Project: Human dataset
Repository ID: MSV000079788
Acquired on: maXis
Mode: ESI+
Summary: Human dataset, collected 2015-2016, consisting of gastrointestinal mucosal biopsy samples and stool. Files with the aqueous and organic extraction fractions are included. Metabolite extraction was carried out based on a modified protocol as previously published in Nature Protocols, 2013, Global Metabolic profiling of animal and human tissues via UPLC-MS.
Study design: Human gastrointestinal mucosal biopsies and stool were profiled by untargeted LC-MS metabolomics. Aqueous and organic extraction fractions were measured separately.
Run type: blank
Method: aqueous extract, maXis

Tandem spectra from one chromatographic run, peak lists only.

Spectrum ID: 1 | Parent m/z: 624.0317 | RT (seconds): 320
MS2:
622.0284; 100
540.0045; 13
477.9882; 5
558.0134; 5
455.9859; 4
475.9921; 3
415.9711; 3
393.9706; 3
624.0323; 2
413.9751; 2
END

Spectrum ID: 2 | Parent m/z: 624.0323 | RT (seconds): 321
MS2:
622.0289; 100
540.0047; 16
477.9884; 5
558.0152; 5
393.9698; 4
475.9923; 3
413.9740; 3
455.9868; 3
624.0334; 3
331.9536; 2
END

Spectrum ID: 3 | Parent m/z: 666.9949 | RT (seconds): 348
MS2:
622.0259; 100
623.0288; 31
539.9989; 10
622.2073; 8
624.0389; 6
331.9594; 5
351.9665; 5
315.8496; 4
477.9910; 4
532.0012; 4
622.1473; 4
628.6844; 4
602.0270; 4
558.0113; 4
END

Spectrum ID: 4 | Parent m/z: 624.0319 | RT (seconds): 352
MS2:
622.0292; 100
540.0049; 14
477.9876; 5
558.0161; 5
393.9706; 4
475.9932; 3
455.9861; 3
624.0297; 2
END

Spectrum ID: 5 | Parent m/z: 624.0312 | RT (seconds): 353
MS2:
622.0287; 100
540.0056; 13
477.9875; 5
558.0160; 4
393.9697; 3
475.9923; 3
455.9856; 3
END

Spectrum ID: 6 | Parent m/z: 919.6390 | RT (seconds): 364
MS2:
159.0913; 100
129.1013; 100
120.0806; 64
130.0632; 64
102.0521; 34
217.0765; 34
132.0797; 30
245.0786; 28
260.1361; 28
202.0811; 28
243.1311; 25
299.1006; 24
257.1990; 24
129.0640; 23
END

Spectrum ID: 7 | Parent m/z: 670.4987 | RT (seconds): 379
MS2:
622.0294; 100
623.0305; 63
602.0169; 21
540.0091; 12
394.8539; 11
398.9367; 11
198.0870; 10
440.8445; 10
291.9887; 10
309.9497; 10
351.9636; 9
269.9425; 9
363.1785; 9
485.0332; 9
END

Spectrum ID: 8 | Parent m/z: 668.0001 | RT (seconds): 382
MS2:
622.0283; 100
623.0345; 18
540.0103; 14
558.0121; 8
393.9693; 7
579.2244; 6
541.0021; 5
576.4006; 5
453.8859; 5
129.1027; 5
478.0028; 4
343.2243; 4
519.0239; 4
422.8847; 4
END

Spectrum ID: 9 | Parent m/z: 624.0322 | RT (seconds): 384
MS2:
622.0291; 100
540.0051; 14
477.9891; 5
558.0154; 5
393.9702; 3
475.9920; 3
624.0323; 3
413.9750; 2
331.9533; 2
455.9856; 2
END

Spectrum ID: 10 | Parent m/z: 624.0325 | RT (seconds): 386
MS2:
622.0290; 100
540.0054; 12
477.9883; 6
558.0150; 5
393.9700; 4
475.9922; 4
455.9861; 3
624.0316; 2
415.9708; 2
END

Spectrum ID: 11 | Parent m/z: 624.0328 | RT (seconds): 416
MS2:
622.0290; 100
540.0052; 13
477.9880; 5
558.0160; 4
475.9926; 4
393.9703; 3
455.9852; 3
624.0316; 3
541.0076; 2
413.9756; 2
415.9714; 2
END

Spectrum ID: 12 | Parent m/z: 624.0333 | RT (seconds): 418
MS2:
622.0289; 100
540.0050; 14
477.9882; 6
558.0151; 5
393.9698; 4
475.9920; 4
455.9882; 3
413.9755; 3
624.0342; 2
415.9704; 2
END

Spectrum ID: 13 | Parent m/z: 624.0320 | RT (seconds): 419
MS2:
622.0290; 100
540.0049; 12
477.9874; 5
558.0143; 4
393.9688; 4
455.9865; 3
475.9935; 3
413.9774; 2
331.9531; 2
624.0317; 2
END

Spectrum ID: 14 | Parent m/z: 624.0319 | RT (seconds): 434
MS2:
622.0288; 100
540.0052; 12
477.9879; 6
558.0143; 5
475.9931; 3
455.9860; 3
331.9532; 3
393.9700; 3
413.9758; 2
624.0314; 2
END

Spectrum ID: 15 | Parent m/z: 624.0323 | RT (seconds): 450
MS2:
622.0287; 100
540.0040; 11
477.9888; 5
558.0153; 4
393.9698; 3
624.0333; 2
475.9924; 2
455.9857; 2
413.9767; 2
END

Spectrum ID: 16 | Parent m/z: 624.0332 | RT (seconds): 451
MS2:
622.0289; 100
540.0057; 14
477.9881; 5
558.0159; 5
393.9695; 3
475.9922; 3
455.9885; 3
413.9767; 2
331.9531; 2
END

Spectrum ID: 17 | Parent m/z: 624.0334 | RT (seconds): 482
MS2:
622.0287; 100
540.0055; 12
477.9881; 6
558.0159; 5
475.9919; 3
393.9705; 3
455.9869; 3
624.0319; 2
331.9533; 2
END

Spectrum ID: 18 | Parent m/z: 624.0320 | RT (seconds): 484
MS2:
622.0288; 100
540.0051; 12
477.9881; 6
558.0145; 5
393.9696; 4
475.9919; 3
455.9854; 3
331.9529; 3
624.0311; 3
415.9712; 2
413.9751; 2
END

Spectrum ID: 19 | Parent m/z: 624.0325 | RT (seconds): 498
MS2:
622.0279; 100
540.0043; 12
477.9878; 6
558.0134; 4
475.9905; 4
393.9699; 3
455.9866; 3
624.0311; 2
331.9537; 2
415.9709; 2
END

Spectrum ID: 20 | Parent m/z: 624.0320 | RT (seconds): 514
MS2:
622.0285; 100
540.0040; 13
477.9884; 6
558.0144; 6
393.9702; 4
475.9914; 3
455.9851; 3
415.9716; 3
624.0312; 3
END

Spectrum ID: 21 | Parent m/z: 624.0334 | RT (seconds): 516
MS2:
622.0288; 100
540.0052; 14
477.9881; 5
558.0163; 4
393.9703; 4
475.9916; 3
413.9748; 3
624.0327; 3
415.9737; 2
455.9871; 2
351.9586; 2
END

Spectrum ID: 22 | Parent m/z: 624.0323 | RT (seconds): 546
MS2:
622.0291; 100
540.0053; 13
477.9881; 6
558.0154; 4
393.9681; 4
475.9937; 3
455.9848; 3
624.0339; 2
415.9713; 2
END

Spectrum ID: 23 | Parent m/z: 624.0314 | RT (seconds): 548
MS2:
622.0293; 100
540.0059; 11
477.9874; 5
558.0150; 4
393.9704; 3
455.9870; 3
475.9927; 3
413.9764; 3
624.0309; 2
541.0078; 2
415.9731; 2
331.9516; 2
END

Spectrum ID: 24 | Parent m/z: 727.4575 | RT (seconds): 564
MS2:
727.4561; 100
351.2770; 14
137.1613; 12
398.9408; 12
153.0497; 11
216.0984; 11
377.2179; 11
446.6902; 11
638.0494; 11
307.9617; 11
266.0962; 10
120.0849; 10
467.2937; 10
449.8255; 10
END

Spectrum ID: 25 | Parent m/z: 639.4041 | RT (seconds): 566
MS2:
639.4051; 100
469.8106; 9
58.8905; 8
216.1158; 8
257.0530; 8
304.8579; 8
541.6082; 8
593.1228; 8
462.8739; 7
624.5894; 7
125.0537; 7
463.7425; 7
598.0563; 7
297.0681; 7
END

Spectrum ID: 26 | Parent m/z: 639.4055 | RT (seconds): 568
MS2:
639.4062; 100
408.2771; 16
215.2197; 12
488.2958; 11
623.0256; 10
158.9934; 10
149.0251; 10
186.0879; 9
130.0938; 9
273.8758; 9
318.9519; 9
557.9766; 9
597.8960; 9
221.9908; 8
END

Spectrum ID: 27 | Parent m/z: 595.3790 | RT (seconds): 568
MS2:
595.3789; 100
485.6945; 11
267.9345; 9
129.1027; 9
356.8274; 9
317.1153; 8
353.0899; 8
384.9045; 8
314.2141; 8
383.0855; 8
152.0541; 8
328.1658; 8
143.9502; 8
442.8024; 8
END

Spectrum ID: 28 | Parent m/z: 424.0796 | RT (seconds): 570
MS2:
149.0229; 100
221.9591; 87
266.9574; 42
239.9709; 38
248.9480; 31
278.0232; 23
105.0343; 23
177.9717; 18
181.9681; 17
149.9727; 16
296.0355; 15
167.9846; 15
236.9633; 15
204.9576; 14
END

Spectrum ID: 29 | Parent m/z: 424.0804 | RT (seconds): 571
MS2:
149.0229; 100
239.9674; 36
221.9604; 35
149.9759; 26
167.9890; 24
105.0322; 21
248.9492; 19
150.0292; 15
247.0028; 15
177.9677; 14
194.9659; 14
204.9577; 14
240.9762; 13
249.9559; 13
END

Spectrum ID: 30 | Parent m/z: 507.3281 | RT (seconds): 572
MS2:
507.3269; 100
297.0748; 10
113.0548; 9
421.2220; 8
155.0678; 8
279.0613; 7
295.2140; 7
427.2490; 7
468.4628; 7
334.8283; 6
381.2006; 6
367.9441; 6
142.0633; 6
429.6971; 6
END

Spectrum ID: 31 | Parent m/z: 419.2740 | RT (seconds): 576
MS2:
419.2769; 100
276.8477; 17
322.1085; 14
152.0137; 13
136.0484; 13
208.9928; 13
240.0296; 12
149.0215; 12
171.0698; 12
263.0698; 12
321.2065; 12
142.0564; 12
158.0074; 11
213.1223; 11
END

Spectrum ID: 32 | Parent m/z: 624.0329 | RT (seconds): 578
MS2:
622.0290; 100
540.0058; 13
477.9888; 6
558.0156; 4
393.9702; 3
475.9933; 3
624.0336; 2
455.9874; 2
331.9537; 2
END

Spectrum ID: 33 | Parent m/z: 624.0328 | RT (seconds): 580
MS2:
622.0290; 100
540.0047; 15
558.0149; 6
477.9888; 5
393.9699; 3
475.9920; 3
413.9762; 3
455.9853; 3
331.9526; 2
624.0322; 2
415.9716; 2
END

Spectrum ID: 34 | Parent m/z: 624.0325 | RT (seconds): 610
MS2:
622.0290; 100
540.0044; 13
477.9886; 5
558.0158; 4
455.9855; 3
393.9698; 3
475.9928; 3
624.0335; 2
413.9747; 2
331.9532; 2
END

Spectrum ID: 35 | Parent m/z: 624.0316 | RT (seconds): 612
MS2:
622.0283; 100
540.0050; 14
477.9871; 6
558.0145; 5
393.9695; 3
455.9849; 3
624.0312; 3
475.9910; 3
415.9692; 2
331.9529; 2
END

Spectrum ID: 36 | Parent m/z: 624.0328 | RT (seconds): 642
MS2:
622.0291; 100
540.0045; 14
477.9887; 6
558.0145; 5
393.9708; 4
475.9911; 4
455.9879; 3
624.0305; 3
331.9520; 3
415.9708; 2
413.9775; 2
END

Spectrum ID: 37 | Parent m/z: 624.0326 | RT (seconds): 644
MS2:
622.0288; 100
540.0065; 15
477.9891; 6
558.0150; 4
455.9877; 4
475.9945; 3
624.0338; 3
393.9689; 3
413.9756; 2
END

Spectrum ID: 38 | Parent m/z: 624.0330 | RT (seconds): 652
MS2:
622.0286; 100
540.0055; 16
477.9876; 6
393.9701; 5
558.0161; 4
475.9919; 3
455.9872; 3
331.9544; 3
541.0061; 2
624.0333; 2
415.9728; 2
END

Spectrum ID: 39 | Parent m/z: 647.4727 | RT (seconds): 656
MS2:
647.4669; 100
375.2284; 8
169.0945; 7
196.0250; 7
407.8154; 6
158.9609; 6
340.1856; 6
231.0613; 6
449.9562; 6
343.1848; 6
347.2650; 6
274.9196; 6
328.2343; 6
339.1818; 6
END

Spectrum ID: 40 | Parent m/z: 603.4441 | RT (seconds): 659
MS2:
603.4431; 100
233.1752; 10
448.6584; 9
483.0828; 9
487.1939; 9
257.9398; 8
403.1483; 8
217.9872; 8
340.1563; 8
465.2977; 8
284.1014; 8
453.7759; 8
499.4763; 8
387.2362; 8
END

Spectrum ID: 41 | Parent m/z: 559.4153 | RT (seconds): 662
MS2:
559.4172; 100
281.9213; 9
136.0740; 8
176.9934; 8
234.0746; 8
368.8984; 8
378.8838; 7
227.0603; 7
403.4519; 7
444.1020; 7
337.1788; 7
443.1349; 7
459.7150; 7
236.9056; 6
END

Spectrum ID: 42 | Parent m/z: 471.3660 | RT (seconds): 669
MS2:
471.3641; 100
469.3103; 26
290.1779; 15
196.1837; 14
242.0144; 13
148.0114; 13
238.0663; 13
295.1051; 12
170.0108; 12
283.0990; 12
365.1969; 11
227.9118; 11
275.9260; 11
264.9206; 11
END

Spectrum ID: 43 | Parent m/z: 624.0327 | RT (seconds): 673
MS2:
622.0286; 100
540.0048; 14
558.0160; 5
477.9878; 5
393.9702; 4
475.9922; 4
455.9854; 3
413.9749; 3
541.0076; 2
END

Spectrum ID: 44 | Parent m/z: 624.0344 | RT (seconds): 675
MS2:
622.0291; 100
540.0056; 14
477.9890; 5
558.0165; 4
475.9921; 4
393.9691; 4
455.9847; 3
331.9528; 2
415.9731; 2
END

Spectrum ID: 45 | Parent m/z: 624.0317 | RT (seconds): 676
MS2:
622.0288; 100
540.0048; 14
477.9885; 7
475.9915; 6
558.0145; 4
393.9708; 3
624.0338; 3
331.9526; 3
415.9711; 2
413.9774; 2
455.9883; 2
541.0077; 2
END

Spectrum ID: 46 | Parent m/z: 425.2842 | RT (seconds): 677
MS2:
425.2861; 100
314.2074; 12
159.9675; 11
186.9352; 11
235.1006; 11
295.1870; 11
387.3890; 11
189.0226; 11
158.9935; 11
331.2147; 10
178.0899; 10
184.9834; 10
212.0240; 10
187.9201; 9
END

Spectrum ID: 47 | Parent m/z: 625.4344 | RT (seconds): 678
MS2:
622.0279; 100
623.0292; 37
540.0045; 16
477.9884; 7
393.9702; 5
541.0103; 5
558.0145; 5
559.0142; 4
475.9914; 4
455.9857; 3
415.9715; 3
331.9525; 3
413.9749; 2
END

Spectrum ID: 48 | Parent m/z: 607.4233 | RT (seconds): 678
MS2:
310.1589; 100
311.1641; 57
188.0113; 55
155.9877; 50
184.0172; 47
169.9995; 45
329.1810; 45
141.9709; 39
113.9757; 38
212.0476; 35
159.9815; 32
129.9706; 29
127.9932; 28
173.9966; 23
END

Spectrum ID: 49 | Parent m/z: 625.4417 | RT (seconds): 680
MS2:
622.0353; 100
623.0375; 38
540.0121; 12
477.9936; 8
558.0224; 6
393.9734; 5
541.0122; 5
475.9976; 4
331.9562; 3
415.9758; 3
413.9827; 3
455.9938; 3
457.9900; 2
351.9665; 2
END

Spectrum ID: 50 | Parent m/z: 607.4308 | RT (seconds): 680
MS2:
310.1607; 100
329.1805; 91
188.0141; 83
184.0202; 76
141.9729; 66
311.1655; 54
347.1896; 49
312.1729; 48
202.0280; 44
198.0347; 42
170.0025; 41
129.9713; 37
240.0816; 32
142.0091; 31
END

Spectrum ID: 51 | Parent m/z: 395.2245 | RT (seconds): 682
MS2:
174.9929; 100
189.0063; 65
173.0122; 60
170.9969; 55
184.9874; 48
185.0117; 45
158.9977; 43
181.0540; 36
176.9886; 35
126.9679; 28
116.9742; 27
213.0423; 27
155.0374; 27
199.0032; 26
END

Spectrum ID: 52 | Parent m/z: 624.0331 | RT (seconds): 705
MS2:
622.0286; 100
540.0046; 12
477.9877; 6
558.0119; 5
475.9933; 4
393.9697; 4
415.9704; 4
455.9880; 3
624.0309; 2
331.9520; 2
END

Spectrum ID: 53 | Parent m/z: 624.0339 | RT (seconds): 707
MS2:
622.0293; 100
540.0060; 13
477.9885; 5
558.0159; 4
393.9700; 4
331.9524; 3
475.9928; 3
455.9857; 3
624.0324; 3
413.9758; 3
415.9719; 2
END

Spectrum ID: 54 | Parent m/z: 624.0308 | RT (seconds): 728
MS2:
622.0288; 100
540.0059; 13
477.9882; 6
558.0141; 5
393.9715; 4
455.9850; 3
413.9758; 3
475.9929; 3
624.0317; 3
331.9529; 2
END

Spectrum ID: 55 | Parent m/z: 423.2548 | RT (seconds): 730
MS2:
189.0076; 100
173.0127; 92
158.9955; 71
185.0116; 71
184.9875; 52
199.0027; 52
174.9913; 42
191.0007; 41
341.2009; 41
160.9904; 40
359.2131; 39
170.9972; 39
187.0060; 38
199.0283; 36
END

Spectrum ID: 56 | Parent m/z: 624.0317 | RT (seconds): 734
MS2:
622.0282; 100
540.0039; 11
477.9871; 5
558.0147; 5
475.9926; 3
624.0322; 2
331.9525; 2
455.9859; 2
393.9692; 2
END

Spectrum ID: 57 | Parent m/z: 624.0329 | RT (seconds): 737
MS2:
622.0289; 100
540.0053; 13
477.9898; 5
558.0153; 4
475.9917; 4
393.9705; 3
624.0308; 3
455.9868; 2
413.9776; 2
END

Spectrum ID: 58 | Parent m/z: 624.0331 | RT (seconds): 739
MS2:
622.0284; 100
540.0044; 13
477.9873; 7
475.9934; 5
558.0149; 5
393.9696; 3
415.9717; 3
455.9868; 3
413.9749; 3
624.0320; 3
331.9542; 3
END

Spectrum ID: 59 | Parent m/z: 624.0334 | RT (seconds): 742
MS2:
622.0291; 100
540.0051; 14
477.9883; 7
558.0160; 6
415.9736; 4
393.9700; 4
475.9921; 4
455.9846; 4
413.9747; 4
624.0326; 2
541.0084; 2
331.9525; 2
END

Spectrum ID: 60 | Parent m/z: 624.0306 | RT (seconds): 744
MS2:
622.0289; 100
540.0052; 15
477.9889; 7
558.0154; 5
393.9695; 4
455.9853; 4
475.9917; 4
331.9525; 3
624.0327; 3
413.9774; 3
541.0098; 3
415.9724; 2
END

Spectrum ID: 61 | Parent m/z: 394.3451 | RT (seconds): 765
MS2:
394.3443; 100
173.0110; 33
184.9853; 26
167.0380; 22
126.9682; 21
187.0300; 20
169.0117; 18
174.9868; 17
134.0982; 17
156.9797; 16
170.9927; 14
203.0314; 13
323.2618; 13
161.9774; 13
END

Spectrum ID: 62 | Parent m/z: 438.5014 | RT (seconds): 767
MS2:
438.5029; 100
149.0219; 15
167.0356; 14
242.2811; 12
110.8549; 10
184.8933; 8
187.0056; 8
123.0789; 8
180.0529; 8
188.0126; 8
313.1741; 8
139.9561; 8
184.0247; 8
185.9822; 8
END

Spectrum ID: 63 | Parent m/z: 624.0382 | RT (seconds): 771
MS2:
622.0350; 100
540.0100; 14
477.9933; 5
558.0220; 5
455.9900; 4
393.9747; 4
624.0391; 3
475.9958; 3
331.9578; 3
541.0125; 2
415.9735; 2
413.9803; 2
END

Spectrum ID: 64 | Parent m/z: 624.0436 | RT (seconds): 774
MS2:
622.0397; 100
540.0139; 15
477.9973; 6
558.0266; 5
475.9996; 4
393.9760; 3
455.9938; 3
413.9819; 3
415.9792; 2
624.0447; 2
331.9587; 2
END

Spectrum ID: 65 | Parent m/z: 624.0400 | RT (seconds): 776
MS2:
622.0340; 100
540.0089; 18
393.9740; 5
477.9917; 5
475.9966; 4
558.0211; 4
455.9905; 4
415.9754; 3
413.9791; 3
624.0397; 3
331.9555; 3
541.0128; 2
END

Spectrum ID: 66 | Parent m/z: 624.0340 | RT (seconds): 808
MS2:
622.0286; 100
540.0056; 13
477.9889; 6
558.0136; 5
393.9705; 4
415.9712; 4
475.9932; 4
624.0353; 3
413.9762; 3
455.9860; 3
331.9533; 2
END

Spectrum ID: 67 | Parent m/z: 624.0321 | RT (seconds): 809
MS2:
622.0289; 100
540.0054; 12
477.9898; 6
393.9699; 6
558.0174; 5
413.9778; 4
475.9932; 4
455.9874; 3
624.0333; 3
415.9696; 3
331.9529; 2
END

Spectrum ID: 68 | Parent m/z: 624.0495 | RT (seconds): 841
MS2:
622.0439; 100
540.0192; 13
477.9995; 6
558.0306; 5
476.0045; 4
393.9797; 4
413.9868; 3
455.9974; 3
624.0491; 2
END

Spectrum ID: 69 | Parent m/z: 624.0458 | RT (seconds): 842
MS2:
622.0463; 100
540.0207; 14
478.0017; 7
558.0311; 6
393.9832; 5
476.0070; 4
455.9987; 3
624.0499; 3
415.9862; 2
333.9571; 2
331.9625; 2
END

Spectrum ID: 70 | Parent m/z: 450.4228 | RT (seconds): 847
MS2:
450.4209; 100
190.0253; 15
315.2031; 13
158.9690; 12
135.1066; 12
119.0913; 11
190.1706; 11
162.0667; 11
204.9082; 10
243.1405; 10
222.1676; 9
359.2172; 9
417.2287; 9
195.1368; 8
END

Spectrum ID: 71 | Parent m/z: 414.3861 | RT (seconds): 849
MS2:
414.3862; 100
249.0903; 13
172.1243; 13
154.0431; 12
184.8945; 12
190.9063; 11
300.1467; 11
239.1497; 10
371.2178; 10
412.3632; 10
225.0361; 9
244.1835; 9
250.1870; 9
268.2408; 9
END

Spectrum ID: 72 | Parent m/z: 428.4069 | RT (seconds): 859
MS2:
428.4081; 100
158.9693; 10
327.2515; 8
299.2856; 7
246.2027; 7
325.2777; 7
190.9087; 7
244.1763; 7
371.1904; 7
240.2567; 6
281.3070; 6
286.1150; 6
317.0170; 6
201.0080; 6
END

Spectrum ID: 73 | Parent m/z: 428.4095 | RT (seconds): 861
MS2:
428.4107; 100
158.9754; 14
226.9610; 14
177.0293; 11
153.1319; 11
371.2588; 11
109.1099; 10
183.0761; 10
258.1999; 10
233.1030; 10
327.2430; 10
137.1059; 9
178.0200; 9
412.3705; 9
END

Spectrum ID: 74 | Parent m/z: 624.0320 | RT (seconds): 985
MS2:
622.0289; 100
540.0052; 12
558.0151; 5
477.9895; 5
475.9937; 4
393.9702; 3
455.9875; 2
415.9714; 2
624.0333; 2
413.9762; 2
END

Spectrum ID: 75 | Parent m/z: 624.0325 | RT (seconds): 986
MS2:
622.0286; 100
540.0061; 11
477.9873; 5
558.0151; 4
393.9708; 3
475.9926; 3
455.9863; 2
331.9531; 2
END

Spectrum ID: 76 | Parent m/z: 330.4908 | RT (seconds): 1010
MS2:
190.8709; 100
208.8808; 75
172.8622; 70
226.8920; 61
264.8738; 32
282.8837; 28
246.8611; 24
201.8850; 22
254.8886; 22
201.8606; 21
173.8688; 20
192.8729; 20
202.8734; 17
237.9109; 17
END

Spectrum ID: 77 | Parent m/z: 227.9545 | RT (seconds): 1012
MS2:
100.9318; 100
145.9302; 67
118.9422; 60
163.9399; 55
117.9343; 41
135.9459; 39
97.9679; 37
96.9617; 34
141.9582; 28
144.9206; 25
113.9623; 23
181.9501; 23
126.9679; 16
179.8791; 16
END

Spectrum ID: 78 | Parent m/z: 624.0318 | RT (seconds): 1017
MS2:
622.0284; 100
540.0042; 12
477.9875; 5
558.0140; 4
475.9919; 3
393.9687; 3
624.0310; 3
455.9850; 2
413.9748; 2
END

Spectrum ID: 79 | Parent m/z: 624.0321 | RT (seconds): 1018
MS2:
622.0288; 100
540.0046; 11
477.9876; 4
558.0138; 4
393.9684; 3
475.9918; 3
455.9857; 2
413.9742; 2
END

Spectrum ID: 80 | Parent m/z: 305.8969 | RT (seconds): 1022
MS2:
173.8685; 100
253.8795; 44
172.8604; 35
177.8624; 33
190.8714; 31
197.8918; 29
226.8937; 28
217.8595; 27
143.8580; 25
208.8839; 23
254.8845; 20
189.8764; 20
235.8703; 19
129.8787; 19
END
